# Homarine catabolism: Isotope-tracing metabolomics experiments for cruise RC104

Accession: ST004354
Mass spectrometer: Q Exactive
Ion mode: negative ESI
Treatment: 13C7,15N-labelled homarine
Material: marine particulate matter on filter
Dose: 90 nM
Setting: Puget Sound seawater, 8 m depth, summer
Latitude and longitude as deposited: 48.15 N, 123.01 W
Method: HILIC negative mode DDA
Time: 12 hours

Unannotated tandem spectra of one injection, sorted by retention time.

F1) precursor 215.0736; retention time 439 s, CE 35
64.9691	1
65.9570	10
66.9649	22
92.0493	3
93.0527	4
138.0386	3
139.0419	1
142.9964	3
143.9998	6
144.0082	3
147.0999	9
148.9608	3
149.1156	14
158.0073	2
159.0107	3
174.9404	1
215.0737	100

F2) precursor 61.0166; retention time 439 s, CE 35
60.9919	100

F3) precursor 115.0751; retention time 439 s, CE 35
71.0490	9
73.0395	14
74.9926	15
79.0639	5
79.9577	4
84.9032	5
90.9824	4
115.0753	100

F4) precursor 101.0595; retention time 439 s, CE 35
50.9140	6
56.9945	26
58.0287	9
59.9212	6
60.9918	17
68.8853	6
74.9926	58
84.9499	10
101.0596	100

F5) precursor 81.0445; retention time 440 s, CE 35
64.0181	6
65.0133	17
81.0446	100

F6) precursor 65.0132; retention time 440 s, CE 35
62.9630	1
65.0133	100

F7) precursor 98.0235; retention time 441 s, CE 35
78.9847	6
90.9125	5
91.0572	6
95.9786	7
98.0235	100

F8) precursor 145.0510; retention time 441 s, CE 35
77.0131	8
97.8972	5
99.0804	10
118.0399	100
145.0507	50

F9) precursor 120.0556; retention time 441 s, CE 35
56.9028	2
61.9872	11
65.0132	4
67.9983	2
75.9749	2
79.0289	5
93.0079	2
103.9188	3
120.0555	100

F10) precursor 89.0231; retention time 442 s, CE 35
60.8898	2
61.0239	2
69.1001	2
70.9195	2
71.0126	4
87.0075	3
89.0232	100

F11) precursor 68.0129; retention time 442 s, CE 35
50.0024	32
65.9974	3
66.1578	1
68.0129	100

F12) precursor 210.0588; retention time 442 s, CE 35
63.9612	16
64.9691	16
92.0494	9
141.0006	77
146.0967	2
156.0116	60
183.0672	8
210.0590	100

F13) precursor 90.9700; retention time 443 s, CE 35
50.0024	37
59.0127	3
59.9660	5
60.0521	2
64.0054	2
64.0180	10
74.9895	36
75.9610	6
75.9803	2
90.9701	100

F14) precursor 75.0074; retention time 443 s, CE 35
59.9660	100

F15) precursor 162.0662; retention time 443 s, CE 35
56.9946	100
61.9871	12
64.9053	3
65.0132	5
66.0085	3
78.9177	4
81.0445	7
82.0398	20
89.0416	4
95.0602	8
120.0440	7
120.0555	9
121.0395	12
121.0508	77
122.9664	44
135.0439	4
136.0504	15
140.9770	28

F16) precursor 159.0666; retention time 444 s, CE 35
61.9871	32
65.0133	41
74.9926	42
76.9901	17
78.9176	100
85.0284	29
88.0392	7
93.0527	22
97.0283	17
97.0648	11
106.0399	25
115.0389	15
115.0752	25
118.0399	16
118.0497	6
118.9409	53
119.0478	8
129.0186	8
132.0556	28
136.9514	6
141.0184	7
159.0665	47

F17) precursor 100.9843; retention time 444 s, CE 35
56.9946	58
58.0286	18
60.9919	36
67.0933	13
74.9925	100
95.0568	10

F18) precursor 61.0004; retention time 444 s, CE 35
60.9919	100

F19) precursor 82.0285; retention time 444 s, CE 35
64.0181	6
65.9973	8
66.0086	7
79.0380	2
79.0719	3
82.0286	100

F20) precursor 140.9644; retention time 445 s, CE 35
63.9612	8
74.9925	100
96.9589	6

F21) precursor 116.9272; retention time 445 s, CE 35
57.0332	1
71.0490	2
73.0282	3
90.0085	5
96.0878	1
99.9246	20
116.9273	100

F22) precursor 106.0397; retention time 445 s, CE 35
59.9953	3
64.0180	12
65.0133	15
79.0290	1
106.0398	100

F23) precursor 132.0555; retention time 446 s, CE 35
64.0180	13
65.0132	15
67.0289	77
68.0564	5
77.0132	8
81.0445	22
91.0289	100
93.0000	12
105.0446	33
114.1373	5
132.0556	100

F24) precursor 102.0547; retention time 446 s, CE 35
61.9871	25
71.9564	5
73.0282	74
102.0548	100

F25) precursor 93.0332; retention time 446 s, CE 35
65.0133	4
65.0384	2
65.9973	2
66.0165	1
67.0095	1
73.0103	5
74.9895	2
93.0333	100

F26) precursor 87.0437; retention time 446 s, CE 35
50.5761	4
51.9409	3
54.6262	3
55.2464	3
59.3441	4
87.0439	100

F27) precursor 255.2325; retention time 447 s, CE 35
255.2328	100

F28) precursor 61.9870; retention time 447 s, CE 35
61.9871	100
61.9951	20

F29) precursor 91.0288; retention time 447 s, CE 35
50.0024	20
59.0126	1
59.9404	1
59.9660	2
64.0054	1
64.0180	6
65.0133	1
74.9895	18
75.9609	2
79.0133	1
85.0743	1
91.0289	100

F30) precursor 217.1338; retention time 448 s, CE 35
60.9972	71
61.9871	89
70.0729	55
122.0620	69
123.9339	61
130.0566	65
132.9831	57
150.9584	100
178.9992	61
211.8710	65

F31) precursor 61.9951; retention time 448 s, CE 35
61.9871	100
61.9951	14

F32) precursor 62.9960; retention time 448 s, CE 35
60.9919	1
62.9961	100

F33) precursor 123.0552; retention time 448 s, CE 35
56.9946	20
58.0287	16
59.9841	8
60.9919	6
64.0181	12
65.0134	16
79.9561	12
81.0446	100
82.0286	46
82.0397	6
94.9797	7
95.0126	7
96.0440	7
109.9237	5
112.0907	5
123.0552	98

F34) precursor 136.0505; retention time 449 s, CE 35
51.0654	18
59.0651	19
63.9611	43
63.9685	20
65.9973	34
67.0289	33
77.0455	18
77.9643	20
90.9674	20
94.0397	27
94.0676	23
95.0239	27
96.0316	47
96.9684	20
109.0394	49
118.0399	58
136.0506	100

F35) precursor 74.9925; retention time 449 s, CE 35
59.9660	1
74.9926	100

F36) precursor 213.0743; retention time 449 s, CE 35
63.9612	10
64.9691	20
65.9685	1
66.9649	1
92.0493	3
93.0527	3
136.0428	2
137.0465	2
141.0006	3
142.0042	4
146.0968	1
147.0999	8
148.1123	1
149.1156	12
156.0117	1
157.0152	2
213.0780	100

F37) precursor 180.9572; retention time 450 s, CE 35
74.9926	100
140.9646	47
158.9753	17
180.9574	4

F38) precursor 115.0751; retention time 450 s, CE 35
56.9804	5
59.0126	6
71.0126	7
71.0489	12
73.0394	15
74.9926	22
76.0550	4
97.9299	7
115.0753	100

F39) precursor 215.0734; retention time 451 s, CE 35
64.9691	1
65.9570	10
66.9648	21
92.0494	3
93.0527	4
132.9832	1
138.0385	3
139.0417	2
142.9963	3
143.9999	4
144.0078	4
147.0999	7
148.9609	5
149.1156	13
158.0073	1
159.0109	2
174.9403	1
215.0736	100

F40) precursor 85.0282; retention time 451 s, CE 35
55.9013	7
66.0654	6
68.9550	24
72.0768	7
85.0283	100

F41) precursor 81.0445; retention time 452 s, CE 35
57.9112	1
61.0155	1
64.0180	5
65.0133	18
72.8967	1
81.0446	100

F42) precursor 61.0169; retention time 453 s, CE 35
60.9919	100

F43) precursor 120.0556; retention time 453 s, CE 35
59.0255	2
61.9871	12
65.0133	3
65.9972	3
79.0289	4
79.0381	2
103.9191	3
120.0555	100

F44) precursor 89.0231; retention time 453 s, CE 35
71.0126	2
72.0690	2
87.0075	3
89.0231	100

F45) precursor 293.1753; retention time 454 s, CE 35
61.9871	3
71.0125	5
192.1149	5
219.8967	5
219.9090	5
220.1465	46
221.1542	100
236.1052	82
293.1781	20

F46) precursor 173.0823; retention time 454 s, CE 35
74.9926	16
76.9688	3
90.9700	9
91.0289	4
132.0553	6
132.9832	31
154.9464	100
155.9460	4
173.0819	4

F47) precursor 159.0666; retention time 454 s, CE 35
61.9871	41
65.0133	38
74.9926	53
76.9901	16
78.9176	100
85.0282	52
88.0391	14
91.0289	10
93.0526	14
97.0283	23
106.0399	21
115.0389	24
115.0752	19
115.0864	8
118.0399	15
118.9408	26
119.0477	13
129.0183	20
132.0556	30
132.9834	8
141.0182	23
159.0663	39

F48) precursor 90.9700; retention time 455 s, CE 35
50.0024	19
50.9563	1
59.0126	1
59.9661	4
64.0181	5
65.0134	3
74.9895	28
75.9609	4
78.0552	1
79.0203	1
90.9701	100

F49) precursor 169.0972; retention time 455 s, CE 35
74.9925	6
80.9157	5
84.9499	6
123.0917	8
142.0400	8
158.0544	4
169.0974	100

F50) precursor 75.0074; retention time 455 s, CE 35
59.9661	100

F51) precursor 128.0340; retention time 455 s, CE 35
54.0800	3
62.0092	3
79.9561	7
128.0342	100

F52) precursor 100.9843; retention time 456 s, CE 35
56.9945	50
58.0286	26
60.9919	20
74.9925	100

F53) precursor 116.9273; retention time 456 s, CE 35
71.0490	2
73.0283	2
90.0085	2
90.9701	1
99.0262	1
99.9246	20
105.9620	1
116.9274	100

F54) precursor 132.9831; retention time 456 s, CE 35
65.0133	6
67.0290	3
74.9895	7
74.9925	9
91.0289	4
93.0001	31
131.1611	2
132.9833	100

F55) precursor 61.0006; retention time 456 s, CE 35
60.9919	100

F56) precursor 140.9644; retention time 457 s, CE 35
63.9612	8
74.9926	100
96.9588	4

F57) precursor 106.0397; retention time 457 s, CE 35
59.9953	6
64.0180	11
65.0133	14
72.9055	1
93.8960	1
106.0398	100

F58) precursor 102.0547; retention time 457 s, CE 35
51.0666	4
61.9871	25
73.0282	68
74.9925	7
75.9929	5
85.0279	4
102.0548	100

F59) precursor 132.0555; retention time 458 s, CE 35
64.0180	8
65.0133	12
66.0887	5
67.0289	66
77.0132	6
81.0445	22
91.0289	100
93.0001	11
105.0445	40
117.0267	4
132.0556	88

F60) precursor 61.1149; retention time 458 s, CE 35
60.9919	100

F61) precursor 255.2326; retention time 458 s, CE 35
255.2329	100

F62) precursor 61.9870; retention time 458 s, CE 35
61.9871	100
61.9951	17

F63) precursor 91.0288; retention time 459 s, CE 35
50.0024	16
51.9954	2
59.9661	6
64.0180	7
74.9895	40
75.9610	7
79.0020	2
91.0289	100
